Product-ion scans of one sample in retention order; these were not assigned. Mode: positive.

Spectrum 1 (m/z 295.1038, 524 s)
  79.054(11)
  85.065(36)
  91.054(17)
  93.069(12)
  95.049(22)
  97.028(43)
  105.071(15)
  107.085(11)
  121.100(12)
  131.085(100)
  132.088(13)
  133.101(30)
  147.080(13)
  149.096(87)
  159.080(74)
  160.083(11)
  177.091(98)
  195.101(37)

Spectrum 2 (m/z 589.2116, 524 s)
  85.065(9)
  159.079(6)
  177.093(16)
  183.065(19)
  195.101(100)
  196.104(12)
  259.094(16)
  277.106(23)
  278.113(5)
  295.118(19)

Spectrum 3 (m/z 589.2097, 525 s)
  85.065(7)
  149.096(5)
  159.084(4)
  177.090(16)
  183.065(22)
  195.101(100)
  196.103(10)
  259.097(17)
  277.106(24)
  278.109(5)
  295.115(15)

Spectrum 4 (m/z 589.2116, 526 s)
  85.066(6)
  149.098(5)
  159.082(4)
  177.091(17)
  183.067(15)
  195.102(100)
  196.106(11)
  241.085(7)
  259.093(18)
  277.105(27)
  295.115(16)

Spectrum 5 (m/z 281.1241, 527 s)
  67.054(5)
  81.064(5)
  83.049(100)
  84.053(5)
  95.013(5)
  95.049(19)
  105.034(5)
  123.045(25)
  124.050(6)
  149.092(5)
  157.101(4)
  165.053(11)
  183.064(35)

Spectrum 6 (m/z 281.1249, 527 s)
  67.054(7)
  83.049(100)
  84.053(5)
  95.048(18)
  105.070(5)
  123.043(37)
  137.064(5)
  165.053(11)
  183.064(35)

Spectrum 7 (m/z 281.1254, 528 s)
  83.049(100)
  84.051(7)
  95.049(12)
  123.044(35)
  125.022(4)
  137.067(4)
  165.054(8)
  183.064(45)
  184.066(5)

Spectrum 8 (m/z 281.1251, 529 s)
  67.053(5)
  83.049(100)
  84.050(11)
  95.048(14)
  123.043(30)
  165.053(10)
  183.065(36)

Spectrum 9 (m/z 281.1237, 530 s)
  83.048(100)
  84.052(6)
  95.048(11)
  95.084(4)
  107.081(4)
  123.044(30)
  137.058(4)
  155.109(4)
  165.057(10)
  183.067(33)

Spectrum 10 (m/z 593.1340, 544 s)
  345.098(100)
  346.092(16)
  347.095(4)
  415.227(4)
  539.210(5)

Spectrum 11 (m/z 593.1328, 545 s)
  345.095(100)
  346.101(26)
  347.103(4)
  550.157(5)

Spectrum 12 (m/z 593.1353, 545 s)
  249.141(4)
  345.096(100)
  346.105(15)

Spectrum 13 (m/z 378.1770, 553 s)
  108.086(11)
  136.072(11)
  150.098(9)
  159.079(17)
  177.087(14)
  195.099(17)
  199.108(7)
  220.132(7)
  221.120(7)
  226.071(7)
  266.138(8)
  268.178(14)
  296.170(34)
  297.164(10)
  314.172(100)
  315.181(25)
  316.202(11)
  332.176(11)

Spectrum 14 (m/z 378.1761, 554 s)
  131.085(6)
  136.075(9)
  138.091(10)
  149.093(5)
  159.078(14)
  162.094(6)
  177.094(16)
  183.778(6)
  195.100(10)
  266.139(7)
  268.171(10)
  296.164(34)
  297.167(10)
  314.174(100)
  315.177(27)
  332.186(12)
  333.181(6)
  342.174(6)

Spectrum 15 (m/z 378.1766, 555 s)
  136.076(5)
  159.079(12)
  162.100(6)
  175.096(5)
  177.087(20)
  180.100(5)
  195.100(18)
  217.155(6)
  218.148(6)
  267.160(6)
  268.161(5)
  286.176(6)
  296.165(23)
  297.164(5)
  314.174(100)
  315.176(33)
  332.181(15)
  333.190(7)

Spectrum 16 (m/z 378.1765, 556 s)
  85.066(6)
  131.083(5)
  136.076(9)
  149.097(7)
  154.089(6)
  159.080(9)
  175.103(8)
  177.092(15)
  195.100(14)
  220.134(6)
  268.177(6)
  296.160(28)
  297.165(6)
  314.173(100)
  315.179(19)
  316.177(5)
  332.188(7)
  333.181(6)

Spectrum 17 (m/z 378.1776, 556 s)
  136.074(16)
  138.094(8)
  150.093(9)
  154.091(8)
  159.081(11)
  159.118(7)
  162.086(10)
  177.092(16)
  195.098(17)
  199.115(9)
  202.118(7)
  261.083(8)
  266.133(7)
  268.164(12)
  296.165(37)
  314.174(100)
  315.183(22)
  332.191(9)

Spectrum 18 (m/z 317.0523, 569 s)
  83.066(5)
  91.055(5)
  95.086(5)
  119.084(5)
  133.097(5)
  143.102(5)
  157.140(6)
  159.116(8)
  173.098(5)
  193.111(5)
  195.131(6)
  224.118(7)
  229.057(5)
  239.190(4)
  274.040(6)
  300.205(5)
  302.040(100)
  303.047(18)

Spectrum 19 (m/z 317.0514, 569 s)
  175.110(4)
  274.047(4)
  302.043(100)
  303.045(19)

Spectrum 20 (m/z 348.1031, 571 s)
  81.071(6)
  85.072(13)
  131.088(10)
  145.105(6)
  149.090(7)
  159.080(18)
  177.088(29)
  179.020(10)
  195.101(100)
  196.101(22)
  202.147(6)
  220.138(8)
  239.108(7)
  241.090(7)
  259.092(8)
  267.074(10)
  269.074(11)
  297.065(6)

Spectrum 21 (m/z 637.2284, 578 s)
  149.097(12)
  221.081(100)
  222.086(14)
  325.149(5)
  397.108(11)
  398.107(5)
  399.163(5)

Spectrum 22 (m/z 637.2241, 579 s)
  149.095(13)
  165.052(4)
  221.080(100)
  222.085(17)
  223.093(8)
  325.127(10)
  397.114(17)
  398.117(5)
  399.158(9)
  400.168(4)

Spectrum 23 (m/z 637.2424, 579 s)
  149.097(13)
  150.107(5)
  221.082(100)
  221.172(5)
  222.088(19)
  223.138(5)
  325.126(7)
  397.101(9)
  399.183(5)

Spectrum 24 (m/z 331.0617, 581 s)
  81.070(6)
  96.097(6)
  107.087(6)
  121.102(15)
  133.108(7)
  147.077(8)
  147.115(14)
  149.084(7)
  175.112(8)
  177.098(7)
  185.142(8)
  196.110(7)
  229.121(7)
  298.052(10)
  301.033(6)
  313.115(8)
  316.057(100)
  317.061(22)

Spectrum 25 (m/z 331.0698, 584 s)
  105.070(9)
  107.084(8)
  135.079(9)
  147.078(8)
  168.003(7)
  177.093(6)
  187.138(5)
  188.160(6)
  195.104(7)
  201.123(6)
  201.167(5)
  215.100(6)
  247.132(6)
  251.187(6)
  269.200(6)
  313.180(6)
  316.058(100)
  317.059(18)

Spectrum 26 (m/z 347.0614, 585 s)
  85.068(5)
  95.055(4)
  159.078(5)
  175.073(6)
  175.108(6)
  177.090(6)
  193.169(5)
  195.104(17)
  197.122(5)
  241.072(4)
  259.094(5)
  289.034(5)
  294.256(4)
  317.028(4)
  331.049(4)
  332.052(100)
  333.061(22)
  334.054(5)

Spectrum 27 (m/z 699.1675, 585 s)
  206.053(5)
  221.082(100)
  222.088(7)
  299.928(6)
  317.061(14)
  317.101(12)
  318.064(12)
  359.070(7)
  365.120(13)
  365.172(6)
  383.135(16)
  385.146(7)
  643.318(6)
  662.089(8)

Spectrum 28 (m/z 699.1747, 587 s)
  190.067(4)
  221.080(100)
  222.078(11)
  317.058(11)
  319.198(5)
  323.136(5)
  365.105(7)
  365.299(4)
  383.134(12)
  384.137(4)
  618.648(5)

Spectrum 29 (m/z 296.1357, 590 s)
  81.035(5)
  81.067(4)
  95.085(9)
  105.070(7)
  109.064(7)
  113.024(7)
  119.085(16)
  123.078(7)
  133.065(10)
  137.107(4)
  147.082(16)
  151.075(100)
  152.080(11)
  165.090(24)

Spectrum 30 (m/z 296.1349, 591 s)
  81.035(4)
  81.071(4)
  95.085(10)
  113.022(12)
  119.084(13)
  120.087(4)
  133.062(7)
  134.068(6)
  137.095(7)
  147.082(13)
  151.075(100)
  152.079(8)
  165.092(21)
  166.096(5)

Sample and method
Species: Eremophila forrestii
Acquired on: micrOTOF-Q II
Sample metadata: phylogenetic clade: h10; setting: eremean; material: leaf extract
Title: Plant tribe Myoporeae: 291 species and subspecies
